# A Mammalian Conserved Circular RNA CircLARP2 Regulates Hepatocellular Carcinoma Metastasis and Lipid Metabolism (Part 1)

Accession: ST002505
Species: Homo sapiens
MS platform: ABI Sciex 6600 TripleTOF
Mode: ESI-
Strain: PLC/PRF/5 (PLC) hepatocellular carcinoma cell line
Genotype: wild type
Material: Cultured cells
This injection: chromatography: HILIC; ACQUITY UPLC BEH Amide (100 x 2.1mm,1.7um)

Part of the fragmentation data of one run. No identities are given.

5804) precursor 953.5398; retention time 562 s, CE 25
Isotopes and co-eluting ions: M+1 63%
m/z (Th)	Abundance %
91.990	7
105.912	7
152.995	12
241.013	20
283.265	25
303.234	23
419.260	11
527.682	8
791.232	10
885.552	100

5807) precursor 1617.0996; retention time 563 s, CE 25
m/z (Th)	Abundance %
78.958	5
152.995	5
223.002	4
241.012	17
283.265	18
303.234	18
419.258	9
581.312	9
885.553	100
886.555	3

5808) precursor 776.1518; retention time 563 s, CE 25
m/z (Th)	Abundance %
227.203	6
253.218	100
255.234	41
281.249	15
480.312	5
716.527	41

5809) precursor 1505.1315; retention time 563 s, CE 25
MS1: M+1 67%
m/z (Th)	Abundance %
78.958	5
168.043	9
253.219	9
255.234	3
301.956	4
687.544	6
713.564	100
716.529	5

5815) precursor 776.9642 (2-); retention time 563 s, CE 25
m/z (Th)	Abundance %
227.202	5
253.218	100
254.222	13
255.234	36
256.238	5
281.250	13
480.310	4
716.527	64
717.530	27

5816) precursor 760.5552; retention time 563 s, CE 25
m/z (Th)	Abundance %
78.958	23
89.024	7
96.969	4
101.024	6
119.034	5
152.995	51
213.892	3
213.915	4
225.186	4
251.203	14
253.218	4
255.234	100
271.231	4
281.250	57
391.227	62
409.238	23
417.243	19
435.253	6
534.494	10
552.504	5
673.484	72
700.530	10
714.556	19

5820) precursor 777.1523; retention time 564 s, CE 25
m/z (Th)	Abundance %
168.042	5
227.202	6
253.218	100
254.222	59
255.234	40
256.237	24
281.250	12
282.252	5
480.310	4
481.314	4
716.524	5
717.530	58

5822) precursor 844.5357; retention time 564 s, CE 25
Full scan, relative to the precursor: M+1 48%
m/z (Th)	Abundance %
112.985	100
301.901	3

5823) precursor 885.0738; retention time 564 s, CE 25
m/z (Th)	Abundance %
78.958	12
152.996	29
223.001	21
241.012	92
259.024	9
259.244	7
283.265	91
297.039	13
303.234	100
315.048	4
419.258	46
439.227	5
581.311	38
599.321	9
601.274	6

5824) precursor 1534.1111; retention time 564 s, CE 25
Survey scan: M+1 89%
m/z (Th)	Abundance %
253.218	100
255.234	18
281.249	37
480.309	3
716.527	43
742.543	45

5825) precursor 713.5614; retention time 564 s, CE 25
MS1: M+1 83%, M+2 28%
m/z (Th)	Abundance %
78.958	15
168.043	44
251.202	1
253.217	1
277.218	2
278.222	2
713.564	100

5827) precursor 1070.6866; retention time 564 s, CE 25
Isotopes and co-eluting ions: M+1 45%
m/z (Th)	Abundance %
87.008	12
89.023	46
101.023	50
113.024	21
119.035	17
143.035	32
161.046	61
179.055	69
221.067	17
263.079	21
289.833	12
478.088	14
538.520	26
628.937	14
700.579	27
843.787	12
862.641	15
1024.677	100

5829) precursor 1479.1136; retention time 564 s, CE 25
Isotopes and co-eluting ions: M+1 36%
m/z (Th)	Abundance %
117.929	4
168.043	9
253.218	11
277.009	4
301.902	16
359.410	5
639.673	4
687.548	100
716.525	6
1255.824	5
1380.528	4
1421.563	5

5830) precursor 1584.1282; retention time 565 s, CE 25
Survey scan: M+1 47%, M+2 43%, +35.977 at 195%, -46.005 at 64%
m/z (Th)	Abundance %
78.741	5
107.475	5
253.218	100
255.234	55
281.250	57
300.132	5
303.234	92
329.251	15
480.315	10
716.523	21
742.542	51
766.541	70
792.553	26
826.572	5
1153.272	5

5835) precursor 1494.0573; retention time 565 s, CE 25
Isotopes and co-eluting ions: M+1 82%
m/z (Th)	Abundance %
78.958	4
140.011	7
196.038	6
229.197	6
255.234	70
283.244	38
327.234	100
452.280	15
762.511	75

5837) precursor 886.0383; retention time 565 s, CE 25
m/z (Th)	Abundance %
78.958	18
96.969	4
152.995	31
223.002	24
241.012	98
242.018	3
259.023	7
259.244	8
283.265	100
284.270	14
297.040	11
303.234	96
304.237	16
315.049	6
419.258	36
420.264	10
439.226	5
581.312	27
582.315	8
599.324	8
601.282	6

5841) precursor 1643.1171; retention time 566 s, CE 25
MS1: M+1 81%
m/z (Th)	Abundance %
78.958	5
152.995	6
223.002	5
241.013	24
281.250	3
283.266	23
303.235	22
419.254	8
581.310	8
861.546	10
885.553	100
911.568	16

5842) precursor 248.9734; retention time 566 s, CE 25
m/z (Th)	Abundance %
206.804	1
248.974	100

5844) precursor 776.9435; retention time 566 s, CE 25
m/z (Th)	Abundance %
227.202	3
253.218	100
254.221	10
255.234	41
256.238	4
281.250	8
480.309	4
716.526	36
717.530	14

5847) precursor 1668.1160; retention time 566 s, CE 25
m/z (Th)	Abundance %
78.958	14
96.616	9
135.972	7
152.996	9
165.171	8
217.557	8
223.004	9
241.011	41
283.265	35
284.267	10
301.900	23
303.234	36
419.260	15
554.229	9
729.532	8
885.556	80
886.555	100
952.337	9

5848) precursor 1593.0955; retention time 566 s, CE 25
m/z (Th)	Abundance %
78.958	10
113.680	5
152.996	7
163.110	5
230.375	4
241.012	19
252.222	5
281.250	33
283.264	7
301.955	8
340.847	5
357.757	5
417.244	5
419.262	6
428.877	4
684.193	5
694.682	6
861.554	100
862.549	6
1355.433	6
1497.533	6

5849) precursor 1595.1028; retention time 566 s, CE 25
m/z (Th)	Abundance %
95.745	26
125.141	26
190.471	26
207.684	27
238.526	27
241.011	46
253.219	39
260.084	31
281.248	68
282.253	29
318.005	33
358.914	34
449.200	32
861.546	68
862.559	100
863.559	90

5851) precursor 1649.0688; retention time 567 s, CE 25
m/z (Th)	Abundance %
78.958	12
85.493	10
91.829	10
94.037	9
97.942	10
104.201	9
168.731	9
180.059	10
195.792	9
241.013	19
283.266	21
303.235	19
581.310	15
885.556	100

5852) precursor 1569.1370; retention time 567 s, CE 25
m/z (Th)	Abundance %
78.783	36
94.757	35
94.821	39
133.017	43
146.626	39
163.967	36
195.548	40
253.218	67
255.234	100
762.507	48

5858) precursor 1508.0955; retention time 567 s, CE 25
m/z (Th)	Abundance %
253.218	100
255.234	42
281.249	8
480.312	5
716.527	83
776.548	4

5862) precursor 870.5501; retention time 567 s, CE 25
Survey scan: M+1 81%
m/z (Th)	Abundance %
112.985	100
301.901	4

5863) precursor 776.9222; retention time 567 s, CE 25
m/z (Th)	Abundance %
168.043	3
253.218	100
254.221	10
255.234	45
256.237	4
281.249	6
480.311	4
716.527	28
717.529	10

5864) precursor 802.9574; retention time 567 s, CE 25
m/z (Th)	Abundance %
168.043	4
253.218	100
254.222	10
281.250	87
282.253	11
478.296	3
506.327	3
742.542	29
743.546	13

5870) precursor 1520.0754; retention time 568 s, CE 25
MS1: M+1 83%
m/z (Th)	Abundance %
78.958	7
140.012	6
196.038	5
229.197	6
255.234	65
281.250	20
283.244	38
327.234	100
452.280	15
478.298	4
673.484	3
674.487	3
762.510	70
788.529	15

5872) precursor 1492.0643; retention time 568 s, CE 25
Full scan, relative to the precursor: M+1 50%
m/z (Th)	Abundance %
78.958	34
152.996	41
253.219	12
255.234	87
281.251	27
283.266	22
301.901	30
391.228	70
409.238	23
417.238	15
419.258	15
449.706	10
673.483	100
760.516	58
1221.764	11
1241.859	12

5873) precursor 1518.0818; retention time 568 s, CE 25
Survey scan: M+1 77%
m/z (Th)	Abundance %
76.267	6
78.958	28
107.761	6
138.578	6
152.995	44
223.336	8
244.476	6
253.217	8
255.234	80
281.249	45
283.265	16
391.227	59
409.238	27
417.244	24
419.264	13
673.487	100
699.497	7
760.515	62
1409.569	6

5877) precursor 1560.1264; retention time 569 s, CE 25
m/z (Th)	Abundance %
168.043	3
253.218	95
254.221	3
281.250	89
303.234	3
478.296	5
506.326	3
742.543	100
743.548	4
802.566	4

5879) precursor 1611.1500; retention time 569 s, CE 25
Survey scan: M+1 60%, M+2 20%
m/z (Th)	Abundance %
109.480	3
168.043	9
188.789	4
224.069	3
253.218	88
254.222	16
255.234	25
256.236	7
281.249	100
282.253	28
301.950	7
303.233	44
304.237	19
329.250	59
330.254	19
478.298	4
506.325	7
742.543	54
743.546	44
792.558	51
793.560	56

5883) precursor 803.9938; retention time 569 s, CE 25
m/z (Th)	Abundance %
168.043	5
253.218	100
254.222	62
255.225	4
281.250	88
282.253	64
283.256	5
507.327	3
743.546	40
744.549	15

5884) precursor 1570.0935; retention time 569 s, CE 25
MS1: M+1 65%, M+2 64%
m/z (Th)	Abundance %
82.356	9
124.868	7
255.234	47
281.249	33
283.244	34
327.235	100
478.295	13
762.512	50
788.528	35

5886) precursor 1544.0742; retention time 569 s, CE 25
m/z (Th)	Abundance %
79.059	23
118.477	23
146.550	24
152.996	51
167.523	26
182.322	24
255.234	100
281.250	99
283.244	58
289.728	26
301.968	31
327.234	94
417.241	47
488.630	25
762.510	89
927.269	29

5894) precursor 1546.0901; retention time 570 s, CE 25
m/z (Th)	Abundance %
78.958	6
140.012	7
196.038	5
229.197	6
281.250	90
283.244	44
301.218	3
327.234	100
328.237	3
478.295	17
788.527	86

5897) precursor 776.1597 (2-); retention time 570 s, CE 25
m/z (Th)	Abundance %
253.218	100
255.234	40
480.313	6
716.527	80

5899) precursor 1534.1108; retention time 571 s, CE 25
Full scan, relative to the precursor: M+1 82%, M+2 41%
m/z (Th)	Abundance %
253.218	100
255.234	23
281.250	46
480.311	3
716.527	46
742.543	48

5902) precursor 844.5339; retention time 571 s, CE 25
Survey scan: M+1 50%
m/z (Th)	Abundance %
112.985	100
142.025	3
301.952	9
594.807	3

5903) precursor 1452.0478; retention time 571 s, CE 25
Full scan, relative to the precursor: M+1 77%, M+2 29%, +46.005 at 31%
m/z (Th)	Abundance %
203.181	3
257.228	20
301.219	100
418.273	6
436.286	19
579.254	4
720.501	65
1245.944	3

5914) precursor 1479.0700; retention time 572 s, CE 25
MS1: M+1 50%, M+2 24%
m/z (Th)	Abundance %
140.011	4
203.181	3
255.234	15
257.229	22
258.232	4
281.249	32
301.218	100
301.947	7
302.221	36
418.274	6
436.286	19
437.291	5
687.549	11
720.501	36
721.506	31
747.521	34
748.512	3

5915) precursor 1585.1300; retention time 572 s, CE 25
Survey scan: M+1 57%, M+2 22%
m/z (Th)	Abundance %
78.958	5
171.301	4
224.698	4
253.218	100
254.221	21
255.234	54
256.237	16
281.250	52
282.252	12
301.902	10
303.234	87
304.237	24
329.155	5
329.249	23
330.256	7
480.315	10
506.328	10
518.155	5
716.527	36
717.529	36
742.546	13
743.542	15
766.539	12
767.543	14
792.557	43
793.562	43
794.572	6

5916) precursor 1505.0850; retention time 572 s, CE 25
m/z (Th)	Abundance %
83.798	4
86.875	4
98.832	4
99.378	4
125.215	5
152.996	9
157.248	4
253.160	5
253.216	7
255.234	26
281.250	100
301.218	14
302.221	6
391.228	5
687.543	26
747.522	91
773.541	5
990.379	5
1051.848	5
1301.942	6

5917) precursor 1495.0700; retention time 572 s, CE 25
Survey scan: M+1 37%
m/z (Th)	Abundance %
118.058	17
162.081	18
196.037	21
212.107	19
230.212	22
255.235	100
256.235	28
281.248	22
283.079	18
283.244	30
327.234	81
327.272	19
328.238	43
339.299	19
387.257	20
442.903	20
452.284	19
629.974	20
762.509	70
763.514	58
1035.044	21

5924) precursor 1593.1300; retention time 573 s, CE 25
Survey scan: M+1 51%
m/z (Th)	Abundance %
147.576	9
152.996	14
225.046	9
253.218	91
254.222	23
279.235	18
281.249	100
282.254	16
283.242	19
284.249	11
315.365	10
327.233	94
328.239	19
411.709	9
419.258	17
464.319	37
742.543	73
743.544	63
774.548	60
775.548	77
861.550	37
980.287	9
1122.746	10
1244.151	10
1409.507	11

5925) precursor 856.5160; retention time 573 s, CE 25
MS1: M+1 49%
m/z (Th)	Abundance %
140.011	9
192.835	8
229.198	8
256.235	8
281.250	81
283.243	51
301.898	17
303.234	12
304.236	13
305.240	15
327.235	100
478.294	19
574.702	8
788.523	63
796.577	13

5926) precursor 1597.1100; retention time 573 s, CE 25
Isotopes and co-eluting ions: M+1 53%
m/z (Th)	Abundance %
79.226	10
89.736	9
150.468	11
153.059	10
156.314	11
209.150	10
281.249	100
282.254	19
283.243	47
308.596	11
327.233	81
328.238	33
478.298	11
635.887	10
776.589	10
788.525	48
789.531	44
1173.368	13

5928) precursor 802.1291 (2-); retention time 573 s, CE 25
m/z (Th)	Abundance %
253.218	66
255.234	7
279.234	15
281.250	73
478.295	5
742.543	100

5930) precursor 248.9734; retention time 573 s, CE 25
m/z (Th)	Abundance %
83.999	1
248.974	100

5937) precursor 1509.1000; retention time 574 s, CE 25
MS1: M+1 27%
m/z (Th)	Abundance %
168.043	5
253.218	100
254.222	25
255.234	41
256.236	11
281.249	7
282.253	5
301.217	4
327.234	4
480.312	5
689.562	3
690.564	6
716.527	57
717.531	48
788.518	3
